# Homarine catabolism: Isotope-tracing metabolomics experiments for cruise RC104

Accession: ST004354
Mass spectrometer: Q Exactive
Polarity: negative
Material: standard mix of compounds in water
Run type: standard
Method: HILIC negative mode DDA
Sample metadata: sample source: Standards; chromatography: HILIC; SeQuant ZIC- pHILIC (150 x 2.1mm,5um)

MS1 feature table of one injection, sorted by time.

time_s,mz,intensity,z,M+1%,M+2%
522,82.0479,1.3e4,-,-,-
523,234.9337,1.7e4,-,-,-
524,185.0825,2.4e4,-,-,-
524,164.0820,2.3e4,-,-,-
524,268.0710,2.0e4,-,-,-
524,473.2823,1.6e4,-,-,-
524,225.9428,1.3e4,-,-,-
524,94.9851,1.2e4,-,-,-
524,94.9630,1.2e4,-,-,-
526,134.9595,3.9e4,-,-,-
526,110.0235,1.6e4,-,-,-
526,149.9618,1.4e4,-,-,-
527,97.0646,3.1e4,-,-,-
527,174.9736,2.9e4,-,-,-
527,121.0283,2.6e4,-,-,-
527,322.9183,1.7e4,-,-,-
527,336.3273,1.5e4,-,-,-
527,264.9277,1.2e4,-,-,-
528,91.0208,4.9e4,-,-,-
528,118.0035,2.1e4,-,-,-
528,141.0546,1.7e4,-,-,-
528,117.0545,1.3e4,-,-,-
530,258.9440,1.7e4,-,-,-
530,159.0166,1.5e4,-,-,-
531,150.0299,2.4e4,-,-,-
531,119.9777,1.3e4,-,-,-
531,125.0709,1.1e4,-,-,-
533,212.2371,3.7e4,-,-,-
533,95.0602,1.8e4,-,-,-
533,211.9121,1.8e4,-,-,-
533,118.0078,1.2e4,-,-,-
534,228.0695,2.6e4,-,-,-
534,185.0448,2.6e4,-,-,-
534,211.9114,2.2e4,-,-,-
534,121.0282,2.2e4,-,-,-
534,169.0974,1.6e4,-,-,-
534,311.1687,1.4e4,-,-,-
534,135.9816,1.1e4,-,-,-
535,76.9867,2.5e4,-,-,-
535,121.0031,2.0e4,-,-,-
